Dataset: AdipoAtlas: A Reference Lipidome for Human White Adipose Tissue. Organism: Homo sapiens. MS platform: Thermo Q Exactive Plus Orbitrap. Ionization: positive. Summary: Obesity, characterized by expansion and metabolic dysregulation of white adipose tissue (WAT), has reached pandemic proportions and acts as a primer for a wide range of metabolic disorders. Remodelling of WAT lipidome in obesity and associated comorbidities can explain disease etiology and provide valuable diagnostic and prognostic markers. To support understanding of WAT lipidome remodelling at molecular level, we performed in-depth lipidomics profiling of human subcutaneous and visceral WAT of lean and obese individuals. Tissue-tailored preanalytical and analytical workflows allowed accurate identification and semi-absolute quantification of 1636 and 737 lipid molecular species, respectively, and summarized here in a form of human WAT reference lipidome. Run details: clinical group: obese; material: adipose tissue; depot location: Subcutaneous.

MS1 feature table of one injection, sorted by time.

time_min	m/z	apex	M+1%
12.91	806.562	4.0e6	52
12.91	102.092	3.9e6	-
12.93	838.581	6.0e5	90
12.94	817.069	6.6e5	-
12.96	816.568	7.7e5	40
12.97	226.951	1.9e6	-
12.98	141.000	3.9e6	-
12.98	419.352	1.3e6	33
12.98	114.092	1.3e6	-
13.02	149.023	1.8e6	-
13.02	114.092	1.2e6	-
13.02	164.013	1.0e6	-
13.02	102.092	3.1e6	-
13.03	220.935	9.2e5	-
13.03	794.554	6.7e5	-
13.06	226.951	2.3e6	-
13.08	149.023	1.6e6	-
13.08	795.056	7.0e5	56
13.08	673.528	6.3e5	43
13.11	405.303	7.2e5	-
13.11	773.043	6.7e5	-
13.11	101.080	5.7e5	-
13.12	102.092	3.2e6	-
13.13	214.084	1.3e6	-
13.14	141.000	4.0e6	-
13.14	772.541	6.4e5	47
13.16	118.065	2.2e6	-
13.16	214.095	1.2e6	-
13.16	223.097	9.8e5	-
13.17	214.085	1.1e6	-
13.18	226.951	2.6e6	-
13.18	220.935	1.0e6	-
13.21	352.357	6.4e5	-
13.22	100.076	6.1e6	-
13.22	118.065	2.1e6	-
13.23	751.030	6.0e5	-
13.28	102.092	3.2e6	-
13.28	118.065	2.2e6	-
13.28	149.023	1.8e6	-
13.29	682.465	1.9e6	39
13.29	750.528	6.3e5	36
13.29	728.515	5.6e5	69
13.30	626.499	1.5e6	44
13.30	159.011	1.5e6	-
13.30	114.092	1.3e6	-
13.30	214.095	1.2e6	-
13.30	125.986	1.1e6	-
13.34	141.000	4.3e6	-
13.34	103.956	1.5e6	-
13.35	146.980	5.0e6	-
13.35	118.065	2.3e6	-
13.36	121.966	7.1e5	-
13.36	105.954	6.9e5	-
13.37	485.339	1.2e6	37
13.38	165.091	6.0e5	-
13.39	226.951	2.2e6	-
13.40	102.092	4.3e6	-
13.41	220.935	9.7e5	-
13.42	199.189	1.8e6	-
13.43	431.352	1.2e6	34
13.46	214.084	1.2e6	-
13.46	121.966	6.6e5	-
13.47	220.935	1.1e6	-
13.47	158.964	6.7e5	-
13.47	164.921	7.6e5	-
13.47	356.909	6.7e5	-
13.51	216.923	9.2e5	-
13.51	164.921	8.1e5	-
13.51	121.966	7.2e5	-
13.52	149.023	1.8e6	-
13.52	164.013	1.1e6	-
13.54	214.085	1.3e6	-
13.54	220.935	1.1e6	-
13.56	670.468	7.3e5	-
13.57	226.951	2.9e6	-
13.57	447.383	1.9e6	33
13.57	149.023	1.8e6	-
13.57	489.441	1.3e6	29
13.57	511.424	6.6e5	-
13.58	114.092	1.2e6	-
13.58	125.986	1.0e6	-
13.59	100.076	5.7e6	-
13.60	214.095	9.4e5	-
13.60	141.000	4.4e6	-
13.60	102.092	2.2e6	-
13.60	288.922	1.8e6	7
13.61	158.964	7.6e5	-
13.62	118.065	2.1e6	-
13.63	214.095	1.3e6	10
13.66	441.301	6.4e5	29
13.67	419.319	1.4e6	26
13.68	214.085	1.4e6	-
13.68	125.986	1.0e6	-
13.70	141.000	3.9e6	-
13.70	220.935	1.1e6	-
13.71	118.065	2.1e6	-
13.71	149.023	1.7e6	-
13.74	214.085	1.4e6	-
13.75	226.951	3.0e6	-
13.76	214.085	1.2e6	-
13.79	101.080	6.6e5	-
13.80	103.956	1.6e6	-
13.80	114.092	1.4e6	-
13.83	433.365	9.2e5	31
13.83	411.383	6.6e5	-
13.85	214.084	1.3e6	-
13.86	149.023	1.9e6	-
13.88	220.935	1.1e6	-
13.89	141.000	4.2e6	-
13.89	214.095	1.2e6	-
13.90	118.065	2.2e6	-
13.90	215.089	1.4e6	-
13.90	214.085	1.1e6	-
13.90	160.023	6.5e5	-
13.92	102.092	3.5e6	-
13.97	102.092	3.4e6	-
13.98	118.065	2.2e6	-
13.98	103.956	1.5e6	-
13.99	159.011	1.5e6	-
13.99	236.072	7.4e5	12
14.01	118.065	2.2e6	-
14.02	214.095	1.4e6	-
14.04	214.095	1.3e6	-
14.05	118.065	2.2e6	-
14.05	105.954	6.4e5	-
14.08	149.023	1.8e6	-
14.09	214.085	1.2e6	-
14.10	141.000	4.2e6	-
14.10	395.331	7.9e5	32
14.11	388.355	1.2e6	-
14.12	419.352	1.3e6	33
14.14	114.092	1.4e6	-
14.16	487.376	4.1e6	31
14.16	503.350	1.1e6	36
14.17	141.000	4.2e6	-
14.17	118.065	2.1e6	-
14.17	149.023	1.9e6	-
14.17	445.368	9.3e5	-
14.17	121.966	7.9e5	-
14.17	401.341	7.8e5	31
14.17	164.921	8.5e5	-
14.18	159.011	1.5e6	-
14.21	214.095	1.2e6	-
14.22	102.092	3.3e6	-
14.23	125.986	9.5e5	-
14.23	530.295	7.6e5	42
14.23	158.964	7.5e5	-
14.23	105.954	6.9e5	-
14.24	114.092	1.4e6	-
14.26	516.426	7.4e5	27
14.28	141.000	4.5e6	-
14.28	149.023	1.8e6	-
14.29	215.096	5.5e5	-
14.30	214.095	1.1e6	-
14.30	214.094	9.3e5	-
14.31	102.092	3.0e6	-
14.31	223.096	9.8e5	-
14.36	149.023	1.8e6	-
14.36	447.383	8.5e5	34
14.36	103.956	1.4e6	-
14.37	141.000	4.4e6	-
14.37	118.065	2.2e6	-
14.37	214.085	1.2e6	-
14.37	105.954	7.2e5	-
14.38	102.092	3.7e6	8
14.38	985.888	2.6e6	71
14.38	521.416	1.1e6	16
14.40	158.154	6.8e5	-
14.41	212.074	2.1e6	-
14.42	149.023	1.9e6	-
14.42	506.446	1.5e6	-
14.42	556.311	1.1e6	44
14.43	520.413	3.2e6	-
14.43	121.966	7.0e5	-
14.43	141.000	4.1e6	-
14.43	114.092	1.4e6	-
14.43	159.030	8.8e5	-
14.43	160.023	6.3e5	-
14.44	220.935	9.1e5	-
14.48	118.065	2.1e6	-
14.48	199.189	1.8e6	-
14.49	141.000	4.2e6	-
14.50	171.149	7.8e5	-
14.51	102.092	4.1e6	-
14.53	105.954	5.9e5	-
14.54	101.080	6.6e5	-
14.55	462.361	7.8e5	-
14.55	530.454	7.0e5	40
14.59	118.065	2.1e6	-
14.62	697.525	5.3e6	39
14.62	149.023	1.9e6	-
14.62	184.073	1.1e6	-
14.62	428.365	9.0e5	-
14.62	102.092	3.2e6	-
14.62	383.331	2.2e6	28
14.62	199.189	1.7e6	-
14.62	765.513	1.4e6	47
14.62	114.092	1.4e6	-
14.65	121.966	6.3e5	-
14.67	159.011	1.6e6	-
